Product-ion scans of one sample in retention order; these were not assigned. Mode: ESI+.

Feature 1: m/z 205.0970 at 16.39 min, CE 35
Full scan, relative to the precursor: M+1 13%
188.1089 100

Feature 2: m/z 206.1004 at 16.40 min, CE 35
189.0940 100

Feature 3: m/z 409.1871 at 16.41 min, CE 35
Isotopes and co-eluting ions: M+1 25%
146.1628 2
188.1178 28
205.1597 100
217.1458 1
247.2038 4
275.2353 1
363.0439 1
391.2935 3

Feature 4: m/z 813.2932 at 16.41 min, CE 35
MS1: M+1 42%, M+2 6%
258.8889 5
295.0045 14
324.9784 21
367.2341 11
499.1590 10
529.1894 17
661.2471 100
680.8106 9
681.9865 5
738.2699 7

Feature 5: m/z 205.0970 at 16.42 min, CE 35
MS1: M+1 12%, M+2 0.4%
188.0988 100

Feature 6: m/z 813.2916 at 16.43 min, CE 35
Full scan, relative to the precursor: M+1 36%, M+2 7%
271.1576 4
295.0360 18
324.9479 25
337.2387 3
367.1828 9
499.2335 9
529.0707 32
661.0727 100
680.9611 6
737.5175 6

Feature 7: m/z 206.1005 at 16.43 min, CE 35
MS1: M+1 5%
188.3584 6
189.1072 100

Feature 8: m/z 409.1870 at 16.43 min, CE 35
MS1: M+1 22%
141.1040 16
205.0784 25
229.2551 23
237.2358 24
247.1292 100
288.0921 25
349.7895 90
366.3339 54
375.2284 52
391.1008 28

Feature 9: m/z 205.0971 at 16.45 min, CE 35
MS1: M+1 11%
188.0709 100

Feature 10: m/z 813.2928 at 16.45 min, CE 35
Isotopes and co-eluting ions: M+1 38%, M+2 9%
259.0069 5
295.0587 14
325.1331 15
367.2867 9
499.2141 11
529.1287 28
643.0126 6
661.1622 100
738.2480 4
790.0555 4

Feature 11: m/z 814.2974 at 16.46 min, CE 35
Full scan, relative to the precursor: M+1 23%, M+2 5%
294.9804 20
296.0746 4
324.8430 27
326.0543 7
500.1918 9
529.0211 14
530.2175 31
652.2521 4
661.3916 46
662.2842 100

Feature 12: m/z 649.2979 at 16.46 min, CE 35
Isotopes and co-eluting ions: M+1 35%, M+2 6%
188.1394 37
205.1017 100

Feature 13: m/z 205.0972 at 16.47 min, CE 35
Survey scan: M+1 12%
188.0801 100

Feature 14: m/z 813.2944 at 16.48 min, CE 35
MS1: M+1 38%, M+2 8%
271.0604 3
294.8589 14
324.9592 12
367.2140 8
499.1746 7
529.0930 21
661.2294 100
680.8234 4
737.6098 3
738.4112 5

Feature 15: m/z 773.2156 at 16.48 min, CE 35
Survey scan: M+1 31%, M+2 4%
303.0985 40
345.1945 2
431.2244 2
447.1924 2
449.1608 12
464.9988 100
593.0756 2
610.8782 39
626.4078 3
627.0093 39

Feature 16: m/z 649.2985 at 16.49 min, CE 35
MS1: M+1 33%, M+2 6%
188.0802 37
205.1155 100

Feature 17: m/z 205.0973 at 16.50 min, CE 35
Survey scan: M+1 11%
188.0677 100

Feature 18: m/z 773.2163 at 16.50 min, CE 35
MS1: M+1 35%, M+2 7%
303.1824 37
345.0471 3
431.2111 2
447.1703 2
449.2365 12
465.0974 100
489.0789 1
611.0187 38
626.9753 47
755.0089 2

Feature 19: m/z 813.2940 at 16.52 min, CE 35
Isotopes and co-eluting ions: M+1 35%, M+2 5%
294.9268 16
324.9015 16
367.1803 12
529.1863 26
661.0862 97
680.6890 27
681.6570 37
737.1650 35
738.3187 100
789.9611 33

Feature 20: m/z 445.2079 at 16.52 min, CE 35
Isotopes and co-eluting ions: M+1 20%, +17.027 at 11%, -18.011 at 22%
201.2298 36
283.2444 69
307.1579 42
347.1802 100
363.6562 57
382.2523 34
399.2654 34
427.0749 56
427.7891 34
436.3415 47

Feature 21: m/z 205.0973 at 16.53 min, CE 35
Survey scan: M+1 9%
188.0728 100

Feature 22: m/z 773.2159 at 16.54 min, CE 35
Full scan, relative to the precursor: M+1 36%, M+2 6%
303.2154 36
345.1909 3
369.1216 3
449.0567 12
465.0562 100
610.4476 6
611.0628 30
626.9811 52
754.1849 3
755.0495 4

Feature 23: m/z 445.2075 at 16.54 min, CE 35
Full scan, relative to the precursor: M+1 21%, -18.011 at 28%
283.0164 54
287.9029 34
347.1681 51
352.9463 34
359.3556 22
384.1034 31
399.1757 44
413.2376 23
427.2310 100
435.6781 23

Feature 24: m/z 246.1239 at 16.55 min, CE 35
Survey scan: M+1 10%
144.1484 39
145.1616 40
162.0296 87
163.0481 98
176.8201 20
190.1315 13
200.1640 35
204.0141 100
218.0970 40
228.0479 45

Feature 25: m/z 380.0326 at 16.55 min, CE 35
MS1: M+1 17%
311.9007 100

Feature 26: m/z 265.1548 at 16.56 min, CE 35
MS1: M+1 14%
98.0704 3
114.1121 17
152.1519 8
177.0960 80
206.1676 22
247.2405 5
248.1815 100
256.2976 2

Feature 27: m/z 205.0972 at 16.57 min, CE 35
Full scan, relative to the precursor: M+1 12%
188.0739 100

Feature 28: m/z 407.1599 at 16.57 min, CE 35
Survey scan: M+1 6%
177.0630 2
245.1235 100
278.0657 1
308.0420 1
332.1706 3

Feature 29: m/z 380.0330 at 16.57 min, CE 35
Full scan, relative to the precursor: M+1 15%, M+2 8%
311.9371 100

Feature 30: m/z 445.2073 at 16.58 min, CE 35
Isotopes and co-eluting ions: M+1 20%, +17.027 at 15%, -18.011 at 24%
264.8985 20
313.2832 41
314.1063 14
361.9325 15
369.4043 16
370.2021 17
401.8881 17
427.3012 100
428.2891 15
436.3284 22

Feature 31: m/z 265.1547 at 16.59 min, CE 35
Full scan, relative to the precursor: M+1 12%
114.0882 11
152.1533 6
177.0474 66
206.2043 18
223.2090 1
248.1889 100
256.1652 2

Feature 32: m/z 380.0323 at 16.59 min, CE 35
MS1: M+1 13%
312.0077 100

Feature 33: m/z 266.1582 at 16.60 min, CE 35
114.1346 6
115.1232 10
116.1015 4
152.1195 4
153.1966 4
177.0808 20
178.0926 38
207.1245 16
248.2679 6
249.1534 100

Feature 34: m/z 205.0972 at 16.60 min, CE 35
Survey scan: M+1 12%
188.0915 100

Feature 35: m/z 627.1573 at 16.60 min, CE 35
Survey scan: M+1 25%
303.2416 31
414.3298 2
465.0023 100
608.3336 3
609.3643 1

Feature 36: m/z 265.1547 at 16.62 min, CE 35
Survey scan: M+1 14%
114.0867 11
115.1510 8
152.1914 5
177.0706 64
206.1935 19
223.2846 1
248.1766 100
256.2040 1

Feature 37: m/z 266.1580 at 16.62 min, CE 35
98.1256 1
115.1134 10
152.1381 4
177.0842 21
178.1209 43
206.1328 4
207.2521 16
224.2375 1
249.1196 100

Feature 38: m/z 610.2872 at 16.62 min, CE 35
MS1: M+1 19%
195.1152 17
366.3519 12
368.2200 8
369.2769 12
397.1912 44
398.2294 100
437.0850 13
448.1568 44
449.1956 100
578.2579 38

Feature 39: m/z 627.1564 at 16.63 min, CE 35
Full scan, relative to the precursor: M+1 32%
303.1183 36
345.1693 1
413.2945 1
414.3046 1
447.1905 1
464.9692 100
608.2827 6
609.2251 3

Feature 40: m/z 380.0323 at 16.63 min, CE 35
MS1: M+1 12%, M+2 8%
311.9184 100

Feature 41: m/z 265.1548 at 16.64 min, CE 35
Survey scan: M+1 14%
98.0858 2
114.0861 12
115.0835 6
152.1407 7
177.0941 65
206.1731 18
248.1618 100

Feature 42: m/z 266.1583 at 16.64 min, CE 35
114.1547 7
115.1324 10
153.1439 4
177.1143 22
178.0766 40
206.1306 4
207.1659 16
224.1740 1
248.2001 4
249.1665 100

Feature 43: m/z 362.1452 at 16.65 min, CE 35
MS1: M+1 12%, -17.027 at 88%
107.0400 2
137.0696 83
180.1807 5
182.9384 100
199.9928 13
344.2339 2

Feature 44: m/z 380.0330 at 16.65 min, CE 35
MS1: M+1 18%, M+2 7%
311.9607 100

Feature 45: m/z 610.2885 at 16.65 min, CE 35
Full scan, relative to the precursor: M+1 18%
195.1072 13
365.2140 9
366.2171 15
369.2285 11
397.2189 56
398.2148 100
437.1953 9
448.2662 56
449.2020 97
578.2575 34

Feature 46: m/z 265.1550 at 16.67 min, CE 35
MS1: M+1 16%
114.0684 11
115.0979 8
152.1048 8
177.1693 63
206.0977 16
248.1501 100
256.2444 3

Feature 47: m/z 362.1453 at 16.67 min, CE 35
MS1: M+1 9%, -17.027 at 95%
107.1038 1
109.1103 1
137.0900 85
180.0033 7
182.9507 100
199.9812 14
344.1712 1

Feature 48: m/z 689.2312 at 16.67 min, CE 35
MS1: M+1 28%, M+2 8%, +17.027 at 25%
367.1019 19
465.1708 25
495.2623 26
496.1053 18
527.1906 19
564.9661 47
567.3274 30
616.6860 18
645.2994 100
671.2292 27

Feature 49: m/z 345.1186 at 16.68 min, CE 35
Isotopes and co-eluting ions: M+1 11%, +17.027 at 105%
230.8258 15
299.0945 13
306.6866 26
309.2507 24
315.2643 52
326.7207 31
327.4040 58
328.2214 23
333.0901 29
336.1346 100

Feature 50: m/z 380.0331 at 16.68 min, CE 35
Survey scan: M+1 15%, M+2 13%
311.9121 100

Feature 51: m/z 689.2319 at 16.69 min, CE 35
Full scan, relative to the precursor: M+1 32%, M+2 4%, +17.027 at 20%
326.9523 14
358.2798 15
465.2607 14
527.4101 27
556.8337 13
599.1945 13
609.0122 15
614.2401 19
645.2339 100
671.0922 67

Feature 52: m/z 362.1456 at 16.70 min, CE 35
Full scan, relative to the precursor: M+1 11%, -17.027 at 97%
107.1077 1
109.1390 2
137.1250 78
164.9883 26
180.1353 5
182.9156 100
200.0384 10
344.2272 1

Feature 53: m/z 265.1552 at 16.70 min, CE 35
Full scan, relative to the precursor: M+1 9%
114.1264 13
115.1136 7
177.0757 68
206.1257 19
248.1350 100
256.1976 2

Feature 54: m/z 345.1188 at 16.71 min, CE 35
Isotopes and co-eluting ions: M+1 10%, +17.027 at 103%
267.1638 19
276.2068 40
283.1860 19
299.0259 18
301.2310 24
302.3312 18
303.2403 20
310.0017 29
327.0002 100
330.2061 21

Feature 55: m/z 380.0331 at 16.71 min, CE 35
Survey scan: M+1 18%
311.9894 100

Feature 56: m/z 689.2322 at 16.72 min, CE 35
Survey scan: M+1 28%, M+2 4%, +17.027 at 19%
273.2490 17
274.1350 18
294.3485 15
395.1499 11
436.0003 35
491.2166 10
534.3310 43
557.1208 37
625.0671 35
645.3546 100

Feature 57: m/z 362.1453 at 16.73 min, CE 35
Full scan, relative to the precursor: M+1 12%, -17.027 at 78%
137.0669 80
164.8740 34
180.0675 6
183.0216 100
199.9541 11
344.1615 1

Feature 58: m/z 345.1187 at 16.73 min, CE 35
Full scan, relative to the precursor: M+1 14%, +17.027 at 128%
224.1020 26
264.2433 33
296.3266 27
299.2888 55
300.2263 60
302.1222 29
317.1736 22
317.9528 37
326.1710 37
327.1989 100

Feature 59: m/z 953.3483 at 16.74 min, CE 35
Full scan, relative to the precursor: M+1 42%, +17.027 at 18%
596.9644 49
622.6413 51
629.5889 43
635.7592 47
791.5074 83
821.6073 32
866.4280 67
913.2537 100
935.1495 86
937.4509 33

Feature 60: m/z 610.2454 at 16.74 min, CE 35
195.1082 17
366.1981 12
369.2350 9
397.1801 55
398.2066 100
437.1459 12
448.1988 59
449.1625 100
577.7176 15
578.3300 27

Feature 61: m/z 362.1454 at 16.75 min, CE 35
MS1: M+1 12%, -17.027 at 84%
137.1046 88
164.8278 35
180.1721 6
182.9394 100
200.0631 11
344.2995 1

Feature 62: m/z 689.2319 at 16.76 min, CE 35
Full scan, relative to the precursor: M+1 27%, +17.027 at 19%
273.1181 75
274.1691 100
405.2010 25
406.1610 36
434.9962 22
436.0445 28
557.0205 41
566.9982 20
615.7439 17
671.2903 17

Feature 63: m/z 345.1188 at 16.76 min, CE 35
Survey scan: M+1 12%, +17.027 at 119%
221.2039 24
238.0045 22
249.0394 27
257.0403 22
277.1194 30
300.1299 32
316.0742 26
327.0836 100
329.9519 35
336.2342 41

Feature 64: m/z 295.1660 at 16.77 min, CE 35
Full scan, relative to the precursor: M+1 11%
98.0730 1
114.1320 9
136.1366 2
175.1995 1
182.1635 11
207.0805 100
236.2534 23
249.2513 2
250.1423 3
278.1414 71

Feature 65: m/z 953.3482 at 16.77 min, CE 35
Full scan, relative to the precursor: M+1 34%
367.2976 40
499.4491 68
529.1839 43
594.4152 100
654.3386 56
664.9158 96
773.3773 32
836.1193 54
903.6982 34
935.0508 47

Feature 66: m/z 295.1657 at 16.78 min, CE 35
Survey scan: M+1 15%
89.1112 2
114.0786 9
115.1483 5
167.1607 2
182.1689 10
207.0616 100
236.1712 22
249.0715 2
250.0605 3
278.1549 68

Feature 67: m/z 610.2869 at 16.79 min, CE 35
195.1743 14
366.2134 13
369.2437 11
397.2418 56
398.2661 100
436.1791 8
437.1816 13
448.1732 47
449.2266 99
578.3787 32

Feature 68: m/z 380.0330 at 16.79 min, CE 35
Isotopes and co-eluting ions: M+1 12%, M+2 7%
311.9478 100

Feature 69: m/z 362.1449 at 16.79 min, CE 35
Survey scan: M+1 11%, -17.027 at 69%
137.1610 95
165.0236 24
182.9292 100
200.0212 9
271.8042 2
302.0846 2
309.0133 3
316.1841 3
326.2714 5
344.1664 12

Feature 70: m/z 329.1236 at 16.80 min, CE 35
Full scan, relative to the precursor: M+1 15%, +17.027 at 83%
174.9304 23
177.0726 14
250.8807 31
251.7864 9
252.9786 100
283.1180 22
285.0880 13
286.1317 23
298.0617 13
311.2461 68

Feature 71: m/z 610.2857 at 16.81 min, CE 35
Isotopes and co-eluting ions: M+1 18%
195.0635 14
365.1339 8
366.2560 13
369.3042 10
397.2781 47
398.2878 100
437.2247 10
448.2350 49
449.2324 96
578.2772 35

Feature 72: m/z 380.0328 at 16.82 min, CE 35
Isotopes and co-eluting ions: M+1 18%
311.9269 100

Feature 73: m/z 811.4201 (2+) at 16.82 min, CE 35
666.3654 17
679.9571 17
680.5917 54
722.9564 17
736.7657 100
737.5681 30
788.5114 28
793.6620 13
1164.6145 11
1165.5714 17

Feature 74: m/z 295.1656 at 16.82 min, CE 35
114.0735 10
115.1426 4
136.1689 4
182.1514 13
207.1782 100
236.2175 29
248.9974 5
249.9869 5
253.3110 2
278.2245 70

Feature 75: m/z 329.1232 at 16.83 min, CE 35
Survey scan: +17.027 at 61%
167.0675 10
175.0643 9
209.0615 11
247.7458 13
251.0587 48
253.0180 82
255.1072 9
283.1292 16
286.2088 16
311.0620 100

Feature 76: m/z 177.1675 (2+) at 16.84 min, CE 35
151.1436 12
160.2397 1
168.6497 100
203.2036 19

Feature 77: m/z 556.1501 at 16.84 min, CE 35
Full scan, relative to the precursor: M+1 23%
273.1070 100
314.8696 3
434.8985 51

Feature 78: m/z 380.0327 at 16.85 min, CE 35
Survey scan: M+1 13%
311.9169 100

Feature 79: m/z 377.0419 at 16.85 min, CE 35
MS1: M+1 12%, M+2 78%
129.1433 2
307.9306 29
308.9360 100

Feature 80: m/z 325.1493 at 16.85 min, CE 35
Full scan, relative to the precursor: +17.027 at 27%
163.0970 18
180.9999 3
213.1547 2
221.0836 2
268.1949 28
269.2059 100
282.1467 6
297.1832 2
307.0722 12
308.2059 12

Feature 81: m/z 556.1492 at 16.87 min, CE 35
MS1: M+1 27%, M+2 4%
273.0840 100
315.0319 2
393.9732 1
434.9950 52

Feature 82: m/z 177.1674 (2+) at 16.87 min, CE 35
151.2127 13
160.2619 2
168.7171 100
203.2677 21

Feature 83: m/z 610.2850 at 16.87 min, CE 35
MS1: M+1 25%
195.0802 14
366.2732 12
369.2382 10
397.2290 46
398.2518 100
436.2095 8
437.1625 12
448.2378 45
449.2234 97
578.2078 38

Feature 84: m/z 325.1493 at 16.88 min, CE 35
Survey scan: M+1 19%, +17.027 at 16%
163.1183 17
181.0791 2
213.1824 3
221.1552 2
268.1615 35
269.2613 100
282.0812 6
288.9189 2
306.9852 20
308.1259 24

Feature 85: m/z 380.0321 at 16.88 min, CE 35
311.9227 100

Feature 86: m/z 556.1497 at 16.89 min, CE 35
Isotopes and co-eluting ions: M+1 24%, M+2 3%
273.2008 100
314.9639 3
434.9318 53

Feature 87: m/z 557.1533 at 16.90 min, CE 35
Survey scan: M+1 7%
273.1343 99
274.1417 100
314.9443 3
315.8747 3
434.9150 30
435.8982 69

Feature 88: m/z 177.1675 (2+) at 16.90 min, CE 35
151.1259 12
160.3029 2
168.7120 100
203.3305 19

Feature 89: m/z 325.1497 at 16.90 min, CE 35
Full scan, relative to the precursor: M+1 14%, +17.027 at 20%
163.0852 8
181.0377 5
213.2199 2
221.2351 3
243.8375 4
268.1759 34
269.1796 100
282.1599 3
307.0134 16
308.1114 17

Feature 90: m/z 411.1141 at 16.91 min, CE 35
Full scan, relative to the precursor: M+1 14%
148.1496 43
218.9866 90
267.0270 59
287.1644 74
309.0919 55
342.2753 78
348.9899 49
380.2963 50
393.4185 100
401.2992 92

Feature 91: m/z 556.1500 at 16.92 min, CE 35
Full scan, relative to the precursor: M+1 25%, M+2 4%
273.1207 100
314.8094 2
393.9567 1
434.9004 46

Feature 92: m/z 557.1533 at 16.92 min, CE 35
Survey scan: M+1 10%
273.1482 80
274.1243 100
314.9302 4
315.9284 2
434.9104 21
435.9264 66

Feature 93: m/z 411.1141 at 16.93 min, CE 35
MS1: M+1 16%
161.1846 7
235.1551 17
291.2744 6
308.1798 11
336.1236 10
344.9955 11
354.3087 7
366.2513 31
392.1366 21
393.0228 100

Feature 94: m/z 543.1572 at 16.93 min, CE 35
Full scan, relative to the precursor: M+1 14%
231.0925 10
330.7443 4
345.8674 4
363.2072 3
380.1686 18
381.1276 100
410.9138 11
506.9330 6
520.2995 4
525.1578 12

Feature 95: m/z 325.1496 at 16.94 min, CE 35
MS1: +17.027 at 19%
163.1295 7
180.9011 1
212.1771 2
221.0947 2
268.2042 30
269.2218 100
276.9781 2
282.1197 5
307.0322 12
308.1266 15

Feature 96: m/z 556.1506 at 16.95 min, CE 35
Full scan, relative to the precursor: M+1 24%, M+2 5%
273.0631 100
314.9106 2
434.9229 33

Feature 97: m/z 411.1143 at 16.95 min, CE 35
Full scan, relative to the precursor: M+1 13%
229.2618 22
235.2361 15
308.8734 21
333.1525 30
349.2783 17
356.9382 21
364.7375 16
381.1082 18
392.3723 51
393.0450 100

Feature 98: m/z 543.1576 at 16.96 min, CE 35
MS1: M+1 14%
231.0858 11
274.2414 7
349.0602 7
381.0402 100
476.8976 9
498.3310 6
499.0971 17
521.7344 6
524.2550 18
525.2802 24

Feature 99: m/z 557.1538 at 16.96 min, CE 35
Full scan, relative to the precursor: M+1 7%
273.0859 74
274.1132 100
315.0393 2
316.1317 2
394.9772 3
434.9194 9
436.0169 30

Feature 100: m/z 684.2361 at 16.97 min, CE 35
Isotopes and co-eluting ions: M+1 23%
213.0167 9
231.0349 56
249.0243 27
252.9605 9
357.0933 14
375.1238 24
392.8612 100
410.2345 12
410.8574 93
560.0853 5

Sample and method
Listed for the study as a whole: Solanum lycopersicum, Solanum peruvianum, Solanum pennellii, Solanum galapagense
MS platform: LTQ-FT (Thermo Fisher Scientific)
This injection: cultivar: LA1589; organism: Solanum pimpinellifolium; tissue: fruit
Study: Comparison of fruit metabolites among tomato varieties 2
